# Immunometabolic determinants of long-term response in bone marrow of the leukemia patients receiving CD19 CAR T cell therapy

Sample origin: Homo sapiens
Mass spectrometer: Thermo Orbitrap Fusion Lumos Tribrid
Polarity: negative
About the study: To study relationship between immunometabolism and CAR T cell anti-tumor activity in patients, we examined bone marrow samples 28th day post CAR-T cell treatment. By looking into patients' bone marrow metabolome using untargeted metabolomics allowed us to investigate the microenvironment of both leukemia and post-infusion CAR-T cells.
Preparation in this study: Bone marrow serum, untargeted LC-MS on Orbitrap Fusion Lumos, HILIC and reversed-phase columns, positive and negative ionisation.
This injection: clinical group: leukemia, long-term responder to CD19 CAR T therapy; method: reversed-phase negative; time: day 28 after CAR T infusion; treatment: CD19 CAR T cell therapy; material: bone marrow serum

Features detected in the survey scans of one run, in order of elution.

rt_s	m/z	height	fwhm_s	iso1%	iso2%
772	542.990	5.2e5	9	-	-
772	719.039	4.7e5	13	-	-
772	347.014	4.7e5	14	-	-
772	731.035	4.6e5	4	-	-
772	765.029	4.5e5	6	-	-
772	747.038	4.4e5	5	-	-
773	657.020	7.7e5	20	-	-
773	663.011	7.3e5	20	-	-
773	639.029	7.0e5	25	-	-
773	162.982	5.7e5	28	-	-
773	114.934	4.5e5	15	-	-
773	673.032	4.4e5	6	-	-
773	327.008	4.0e5	12	-	-
773	651.027	1.4e6	18	-	-
773	613.013	1.2e6	22	-	-
773	170.988	1.2e6	78	-	-
773	541.013	1.1e6	29	-	-
773	535.002	1.1e6	24	-	-
773	538.997	1.0e6	25	-	-
773	528.264	9.0e5	21	-	-
773	677.028	8.5e5	8	-	-
773	673.015	8.1e5	19	-	-
773	683.033	8.0e5	12	-	-
773	530.990	7.2e5	28	-	-
773	244.985	7.2e5	38	-	-
773	655.025	6.8e5	24	-	-
773	687.032	6.7e5	8	-	-
773	727.025	6.7e5	11	-	-
773	474.984	5.6e5	28	-	-
773	337.030	3.7e5	5	-	-
774	553.012	1.5e6	28	-	-
774	583.002	1.4e6	20	-	-
774	581.007	1.4e6	11	-	-
774	144.992	1.3e6	78	-	-
774	572.999	1.2e6	19	-	-
774	475.002	1.1e6	30	-	-
774	669.018	1.1e6	7	-	-
774	420.993	1.1e6	55	-	-
774	637.012	1.0e6	10	-	-
774	635.016	1.0e6	18	-	-
